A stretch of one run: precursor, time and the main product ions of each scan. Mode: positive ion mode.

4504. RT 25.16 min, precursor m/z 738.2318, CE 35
369.0865|999;370.1944|880;207.1059|180;208.2119|146;559.7692|117;720.1091|60;674.1527|43;352.1190|37;576.3749|37;574.8422|36;566.0629|28;351.0694|27;681.4221|26;409.3431|24;332.1833|21;517.0386|21

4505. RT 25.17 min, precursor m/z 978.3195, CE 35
916.7791|999;959.6898|622;653.3975|616;789.3848|559;889.7228|485;749.2298|420;960.3008|418;743.4836|408;305.3159|383;686.0046|348;816.1984|302;927.2393|293;536.4736|275;742.7131|275;831.3627|251;848.6410|249;737.0212|238;780.3207|224;681.1149|220;573.5695|211;949.4816|192;815.3707|182

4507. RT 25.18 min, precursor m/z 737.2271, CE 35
369.0402|999;351.0320|165;207.0860|139

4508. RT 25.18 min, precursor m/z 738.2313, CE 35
369.0564|999;370.0399|655;351.2104|98;207.1990|64;352.0706|54;575.3585|52;657.2792|42;683.7399|35;667.4250|26;304.3777|21

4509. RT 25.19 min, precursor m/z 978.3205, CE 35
816.2795|999;928.5284|960;858.4547|620;581.2812|502;848.0522|413;814.9490|311;362.0443|306;949.5934|231;669.3511|221;821.8577|207;538.4587|183;959.5919|174;368.9993|158;903.0828|146;609.9677|141;784.0231|140;788.2989|136;542.2905|135;651.0829|117;694.3625|98;393.3429|93;340.2122|92

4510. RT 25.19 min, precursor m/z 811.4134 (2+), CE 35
736.5611|999;680.0552|479;788.2091|206;737.4835|180;1164.5231|147;666.1042|132;1165.5947|108;722.5689|107;681.0109|76;1221.6188|69;1065.5094|63;793.1697|62;801.7076|52;994.4841|41;793.9068|40;728.4964|36;723.3931|33;1066.5773|32;1222.6903|30;667.0374|25;456.1241|25;1166.6670|24

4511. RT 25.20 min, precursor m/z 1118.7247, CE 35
989.7257|999;439.2950|752;886.5526|583;824.3135|539;894.4153|521;475.0365|270;775.3484|185;938.5990|141;793.7916|140

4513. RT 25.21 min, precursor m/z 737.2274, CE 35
369.0336|999;351.1412|118;207.1934|104

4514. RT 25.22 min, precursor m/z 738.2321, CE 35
370.1384|999;369.0632|870;351.0695|99;207.0655|98;352.1765|98;208.1361|69;291.2596|33;720.0657|22;584.3736|22;575.9235|21;292.1996|21

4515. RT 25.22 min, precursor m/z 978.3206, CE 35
900.3787|999;960.1098|919;964.5533|623;815.2512|543;880.2020|518;959.2927|470;903.3620|447;905.9288|430;653.4233|404;550.4124|402;949.3881|394;948.6738|271;816.4001|269;369.1684|245;641.4592|238;778.2189|238;656.3057|233;883.1262|228;566.7386|206;814.1666|198;631.8631|190;661.4852|171

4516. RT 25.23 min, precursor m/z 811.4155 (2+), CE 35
736.6896|999;680.1305|533;737.4689|253;788.5141|170;1165.6343|136;1164.5371|135;666.1351|133;722.8112|126;793.7031|112;680.9989|92;1222.5986|79;787.9079|78;801.8687|58;1065.5793|56;1066.5259|48;1166.5488|44;723.5723|42;794.5821|40;727.5884|39;1221.5779|30;1223.5305|28;728.3022|28

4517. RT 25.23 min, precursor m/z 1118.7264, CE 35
601.3572|999;956.4485|755;989.5532|717;1054.2416|639;1100.4971|419;892.3766|399;894.2068|375;487.4282|319;637.3915|250;722.3428|134

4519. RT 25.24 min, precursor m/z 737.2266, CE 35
369.0237|999;351.0936|136;207.1116|127

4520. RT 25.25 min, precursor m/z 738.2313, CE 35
370.1499|999;369.0290|994;207.1005|220;351.0574|195;208.1943|149;352.0996|108;575.5071|92;565.1346|51;499.2695|34;292.0555|32;702.3778|29;721.0977|29;720.3735|24;218.2570|23;291.0575|22;609.3985|22

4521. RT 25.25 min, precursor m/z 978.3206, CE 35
737.0542|999;879.0018|623;477.2309|620;866.2097|607;639.6617|595;945.9201|579;950.6616|451;874.5044|406;553.0251|386;797.5109|312;608.2196|303;849.0439|302;383.1420|283;491.3413|279;575.5012|271;842.4330|270;914.1011|245;867.0063|221;676.4227|204;710.0211|179;830.4780|150;944.3483|80

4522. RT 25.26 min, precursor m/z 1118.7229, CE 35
956.4121|999;998.5503|701;1074.7620|483;1086.5537|450;1101.1163|405;387.3350|333;937.3611|326;776.4393|295;938.2173|279;1021.2191|247;982.5676|90

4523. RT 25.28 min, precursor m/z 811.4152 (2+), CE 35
736.6530|999;680.1779|518;788.2386|156;737.4937|153;1164.5940|128;722.7097|128;666.1005|117;1165.5886|104;793.6041|80;1065.4812|61;1221.5771|59;801.7652|51;1222.5728|47;1066.5325|41;994.4518|37;727.8205|36;1166.5403|35;789.0589|34;308.2244|31;667.0521|28;681.4449|25;792.6967|22

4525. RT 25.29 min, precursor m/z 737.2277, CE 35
369.0688|999;351.0844|130;207.1773|119

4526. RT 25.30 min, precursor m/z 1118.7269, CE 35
668.5116|999;1078.1124|919;894.3184|568;794.5803|375;649.8140|351;863.6526|218;893.1667|148

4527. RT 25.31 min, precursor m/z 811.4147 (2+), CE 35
736.5762|999;680.4903|329;679.8244|255;737.4665|194;1164.5231|176;788.5270|130;1165.5892|122;666.1126|119;793.4424|114;723.0250|84;787.8533|81;1065.4879|79;722.3306|61;1221.5922|53;801.8426|52;1222.5784|44;1066.4622|44;1166.5718|39;994.4120|37;308.1661|26;681.4780|24;727.5851|22

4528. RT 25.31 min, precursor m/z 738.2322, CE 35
370.1203|999;369.1112|839;207.2370|153;350.8650|148;352.1367|80;720.3790|71;576.1132|59;208.1783|50;666.7648|40;702.0346|35;680.6893|27;558.2961|24;715.6151|24;721.5372|22;490.4194|21;272.0590|21;706.5392|21

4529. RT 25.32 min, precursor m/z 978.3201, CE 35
900.6141|999;963.3475|925;762.1816|819;935.3192|679;798.3272|638;847.0031|637;830.3632|628;633.4127|595;721.4765|576;934.1872|465;615.6506|372;888.2400|343;866.7105|326;421.0776|305;681.6188|287;296.9222|271;960.1660|268;690.2305|241;673.3657|227;849.2056|221;684.0787|190;438.1904|181

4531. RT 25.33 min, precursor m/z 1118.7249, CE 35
535.0123|999;909.6287|718;938.2577|645;956.7950|545;409.4850|387;1100.4911|272;601.1697|252;988.0229|153;1101.1213|115;894.3657|95

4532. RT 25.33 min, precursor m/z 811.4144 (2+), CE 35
736.6360|999;680.5029|327;679.8326|225;788.1116|177;1164.5369|147;737.5474|142;722.6431|134;1165.6223|111;666.1080|88;1065.4509|65;793.1862|58;794.0380|53;1066.5027|48;1221.5164|47;788.9554|46;727.6393|43;1222.6180|39;802.0278|35;1166.6455|29;666.8318|27;994.4302|27;728.5615|24

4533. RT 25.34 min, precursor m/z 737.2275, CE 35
369.0656|999;351.0073|133;207.1888|113;680.1805|20

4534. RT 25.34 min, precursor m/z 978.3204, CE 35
950.0781|999;816.3756|483;960.0454|454;635.2955|435;680.1039|338;797.7718|336;856.1742|291;653.1307|248;666.6693|241;676.6683|178;878.0460|144;567.9852|129;870.2955|128;848.4732|123;960.7314|102;686.1998|97;865.5433|87;717.5896|82;867.8278|61;933.2816|61

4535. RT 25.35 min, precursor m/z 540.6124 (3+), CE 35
679.8615|999;735.8792|830;404.8727|501;737.0302|470;393.1099|445;442.3886|428;627.3030|373;438.6675|322;402.2388|295;795.2672|270;349.5524|237;522.3995|213;159.5149|150;423.4117|127;476.2230|110;298.0978|102;428.4153|95;310.1224|86;496.6240|77;501.0258|61;223.4675|61

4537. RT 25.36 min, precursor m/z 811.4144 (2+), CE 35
736.6492|999;680.5200|392;737.4736|274;788.1671|229;679.8391|223;1164.6006|156;1165.5925|148;723.0867|136;666.1691|114;793.3167|87;727.9581|77;722.3268|76;1221.5687|67;1065.4543|64;1222.6122|62;789.1127|61;1066.6107|61;794.1111|45;801.8016|45;994.4183|44;666.9833|42;1166.7012|31

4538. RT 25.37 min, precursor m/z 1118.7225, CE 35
1100.0583|999;956.5098|582;894.4066|301;1082.6613|301;804.2563|196;697.5161|195;947.3674|158

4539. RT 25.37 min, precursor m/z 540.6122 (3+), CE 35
523.2932|999;494.5525|723;401.4525|448;522.3509|366;303.4010|348;735.5667|291;259.4052|280;341.2258|267;409.3772|263;472.1396|216;423.3957|204;376.0819|178;484.5273|170;476.4115|158;1164.4274|156;377.9608|150;443.7762|117;323.6118|103;234.4989|73

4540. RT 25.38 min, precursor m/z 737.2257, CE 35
369.0482|999;350.9988|177;207.1907|129;680.6321|59;565.1133|54;595.5554|40;333.1849|36;574.5085|35;719.4675|24;557.5851|21;575.4915|21

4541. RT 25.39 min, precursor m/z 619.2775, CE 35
575.1285|999;601.1604|929;452.2161|332;460.2366|50;496.0380|25;287.1794|22

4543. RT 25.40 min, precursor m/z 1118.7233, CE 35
852.5240|999;1059.9869|927;894.5142|841;664.0228|555;1095.2698|456;664.7671|336;938.6462|301;956.2473|278;436.3271|185;1062.3677|183;1006.7070|95

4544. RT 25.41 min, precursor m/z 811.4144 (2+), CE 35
736.6758|999;680.1790|493;737.5349|220;788.1912|216;681.0126|155;1165.5988|145;666.5501|135;722.7516|131;1164.5618|126;1222.5913|71;793.3586|66;1066.5544|63;1065.4878|61;665.7730|57;728.1033|55;1166.5797|54;801.9216|51;1221.6699|50;788.9613|49;794.1735|42;994.4089|36;723.5345|32

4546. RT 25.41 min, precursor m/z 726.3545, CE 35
707.9276|999;560.0769|814;595.7229|582;609.3115|547;339.1851|512;596.6502|468;708.5372|377;474.9498|244;464.3728|209;446.1201|202;653.5574|182;457.1395|173;540.3726|162;626.9345|155;466.3455|148;489.5853|134;690.4172|116;402.4650|111;513.1323|107;607.5858|98;564.4849|89;585.1896|85

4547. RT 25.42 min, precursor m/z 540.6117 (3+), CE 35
736.4434|999;509.7560|685;523.3145|421;420.2720|349;524.9203|341;354.2878|336;522.4178|335;426.0616|308;481.9808|286;442.7646|216;373.5527|175;440.0299|175;626.2994|148;634.2085|143;483.4125|138;490.1459|136;478.2250|135;363.3464|127;351.1980|119;446.2484|113;513.0762|105;394.2529|92

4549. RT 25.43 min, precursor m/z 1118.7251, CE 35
911.4015|999;751.4150|767;575.6353|678;956.3798|600;504.5462|519;893.3354|510;667.3165|481;794.2878|465;679.5402|319;818.3977|252;989.3257|238;1079.4756|234

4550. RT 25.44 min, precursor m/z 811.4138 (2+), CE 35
736.6646|999;680.1406|509;737.4946|244;788.2160|204;666.1017|123;680.9422|119;1164.5554|113;789.0248|106;1165.5930|104;722.6998|99;793.7542|68;1065.5277|67;1222.6670|63;792.9402|59;1221.7080|52;1166.5593|51;728.0523|50;1066.5372|48;801.9264|48;723.5261|37;994.4435|34;681.6400|29

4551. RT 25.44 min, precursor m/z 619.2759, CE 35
575.1750|999;601.1436|772;452.1923|359;496.1420|31;460.3127|31;287.2019|22

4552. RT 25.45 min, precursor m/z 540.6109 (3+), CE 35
491.2514|999;736.2202|647;509.6286|463;189.0396|454;316.8511|405;522.2163|384;446.3771|302;513.5353|291;727.7482|290;514.3327|276;523.3044|197;392.3921|139;413.1240|115;410.8099|114;428.3463|110;334.4146|82;426.9670|74;406.7266|63;467.2293|51

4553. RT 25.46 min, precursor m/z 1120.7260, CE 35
1093.3260|999;1021.9702|969;575.3813|895;810.8572|791;896.3497|754;619.4081|700;966.2356|637;964.6646|587;994.7257|531;922.8717|406;650.9016|379;1016.2739|371;778.0826|360;990.2275|352;1023.6704|328;918.8154|304;670.5199|301;790.3328|287;957.9360|254;892.5968|215;1094.0540|191;921.1857|180

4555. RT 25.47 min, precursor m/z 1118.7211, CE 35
1103.7639|999;937.6907|716;667.7083|212;1084.0225|201;1059.1858|153;894.0090|143;687.3622|104

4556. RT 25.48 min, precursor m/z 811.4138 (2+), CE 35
736.6270|999;680.0720|487;788.1082|216;737.4771|172;1164.5529|144;1165.6001|113;666.0779|95;723.0993|92;680.8922|81;1065.5515|78;793.9900|75;1221.5591|61;793.0878|60;801.8157|59;1222.5225|57;789.1149|47;722.4251|44;1066.5735|36;1166.6030|32;994.4180|32;728.1977|32;995.6577|26

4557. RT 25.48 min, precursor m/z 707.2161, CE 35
369.0750|999;339.0235|517;207.2038|337;351.0862|146;321.1436|60;595.4693|44;544.8384|32

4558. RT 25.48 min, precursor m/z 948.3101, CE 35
739.6097|999;925.0573|971;722.7165|538;592.5447|398;920.6281|252;931.1736|232;687.0319|213;786.2333|210;749.9182|205;892.9369|202;886.1596|178;930.5334|177;377.1716|157;550.5729|155;615.5110|152;768.4335|147;779.2872|140;853.2706|138;659.9128|100;888.1840|98;781.2045|94;782.3694|84

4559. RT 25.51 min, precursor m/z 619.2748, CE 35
601.2389|999;575.3078|939;452.2701|415;574.6251|72;460.1761|36;287.0556|32;367.3220|28;478.3121|24;587.2830|24;557.2360|22;572.7214|21;479.9653|20

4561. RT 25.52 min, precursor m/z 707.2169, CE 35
369.0707|999;339.1003|590;207.0891|316;351.0342|138;321.1178|77

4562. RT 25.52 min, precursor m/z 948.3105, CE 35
722.3556|999;592.5279|999;739.6114|815;930.1424|597;749.3702|434;623.3068|420;750.2199|330;929.5000|305;327.0725|298;811.5810|277;816.4440|260;768.1241|217;808.3419|196;787.4597|191;609.2844|183;693.5524|175;835.8184|165;930.9223|153;882.8984|147;563.4214|119;852.5108|119;736.7112|119

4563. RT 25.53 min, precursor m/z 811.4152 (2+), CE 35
736.4066|999;737.0526|968;680.4875|590;679.8687|440;1164.5176|232;722.7344|218;788.6763|210;1165.5953|201;666.4954|150;1065.5061|130;787.8227|123;1221.5812|116;665.8458|116;793.2287|112;794.0641|90;1222.6281|87;1066.5288|83;727.7086|68;802.0948|68;994.4412|63;1166.6387|54;728.5748|45

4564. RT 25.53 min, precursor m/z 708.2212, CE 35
369.0776|999;370.1865|763;339.0391|731;340.0888|400;207.1071|295;352.0490|148;208.1361|137;595.5761|95;322.1113|68;546.4514|58;321.1887|44;545.6271|36;540.6163|30;351.1058|29;317.2941|26;601.7149|25;233.2343|25;266.0553|23;613.6862|21;592.1906|21

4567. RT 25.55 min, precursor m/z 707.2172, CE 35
369.0731|999;339.1136|548;207.1234|329;351.1070|130;321.0925|71

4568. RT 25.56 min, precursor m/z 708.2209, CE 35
369.0289|999;370.1480|896;339.0221|668;207.1641|403;340.1034|363;208.2062|153;595.6212|138;351.0367|107;322.2735|99;352.0524|69;321.1683|54;544.9461|45;613.6420|40;672.0189|38;546.4838|34;689.8443|32;545.7805|28;609.1074|26;313.2369|24;316.1567|22

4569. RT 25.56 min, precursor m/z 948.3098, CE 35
749.3460|999;930.2817|782;819.5153|695;621.5975|571;722.5182|505;654.5313|450;875.5117|407;873.5571|335;659.5707|328;609.7009|280;894.3317|241;592.3102|228;929.2092|223;852.6102|201;847.6014|198;424.4400|169;767.1085|169;688.1772|155;765.6686|149;857.5988|148;603.7653|132;739.6014|132

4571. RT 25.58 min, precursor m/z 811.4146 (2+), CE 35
736.6136|999;680.1205|477;788.1929|210;737.4573|187;1164.5649|153;722.6189|117;1165.6025|109;793.5524|98;681.0803|84;666.5508|76;1065.4912|72;665.7946|70;1221.6348|58;994.4258|53;727.6348|48;1066.5961|46;788.9953|39;801.7936|39;1222.6862|35;538.3583|26;723.4118|24;1166.7004|24

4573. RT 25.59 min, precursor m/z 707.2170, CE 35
369.0771|999;339.1696|553;207.0918|289;351.0496|112;321.1449|81;291.1580|25;544.4368|21

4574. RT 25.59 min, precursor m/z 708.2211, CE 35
369.0671|999;340.1597|812;370.0640|766;339.0510|650;595.5258|345;207.0362|335;208.0916|245;546.1314|105;352.2318|90;351.1218|76;593.8281|67;609.7059|55;626.2973|48;356.1915|45;689.3187|42;685.1620|39;662.5549|38;475.0678|38;322.1253|35;290.9350|35;509.2822|34;245.2170|34

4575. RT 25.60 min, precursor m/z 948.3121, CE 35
722.6009|999;930.4797|590;911.8718|536;647.3325|497;351.3442|422;768.1923|282;592.1816|268;902.4837|249;801.1667|231;923.4691|230;637.3853|210;873.5478|202;749.4367|200;369.0039|192;605.5034|185;738.2102|179;903.8602|175;911.0676|164;929.4318|153;851.6761|138;875.3200|133;885.0642|132

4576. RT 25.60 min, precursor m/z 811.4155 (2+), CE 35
736.5877|999;680.0980|470;788.1201|176;737.4625|169;1164.5535|135;722.6881|121;666.0364|110;1165.5389|107;793.2620|84;1065.5222|77;681.0771|63;1221.6024|59;788.9713|54;801.7227|44;1066.5085|42;1222.5424|41;728.0341|39;794.0852|37;994.4743|35;1166.5779|33;666.9954|28;308.2655|28

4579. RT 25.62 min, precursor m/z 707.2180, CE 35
369.0527|999;339.0152|592;207.0875|342;351.1722|117;321.0611|60;688.3903|30

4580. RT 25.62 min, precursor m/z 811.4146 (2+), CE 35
736.6058|999;680.5007|301;679.8482|217;1164.6058|170;788.1217|164;722.6692|127;1165.5959|109;737.4289|104;793.2448|91;666.5446|85;1065.5378|71;1221.6310|63;801.8120|50;1066.5571|49;788.9297|48;665.8139|41;728.2015|39;793.9152|38;1222.6940|37;994.4391|35;723.4762|30;1166.5779|29

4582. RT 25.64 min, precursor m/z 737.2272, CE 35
369.0398|999;351.0477|118;207.0633|102;680.2269|25

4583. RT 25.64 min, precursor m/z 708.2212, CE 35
369.1131|999;370.2138|740;339.0718|583;340.2109|567;207.1518|315;595.4991|293;208.1588|181;352.2262|145;351.2007|143;690.2324|129;663.1223|90;562.0776|82;596.6631|66;532.5488|61;321.1401|56;694.0638|53;316.0994|52;473.5017|50;478.9761|48;396.4409|44;689.0220|42;617.6064|38

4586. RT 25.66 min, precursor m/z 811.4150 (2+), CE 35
736.6950|999;680.1013|530;788.1879|178;737.5278|154;1165.5803|151;722.6635|140;1164.5345|135;666.1708|120;680.9987|78;1066.5892|60;802.0055|59;794.0980|59;789.0300|59;1222.6106|58;793.1403|57;1065.5802|56;1221.5828|44;723.3903|37;727.8575|33;1166.6394|32;308.1724|32;994.3961|30

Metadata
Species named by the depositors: Brassica oleracea var. capitata
Acquired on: LTQ-FT (Thermo Fisher Scientific)
Sample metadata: organism: Brassica oleracea var. capitata; cultivar: Satsukiou; tissue: leaf
Project: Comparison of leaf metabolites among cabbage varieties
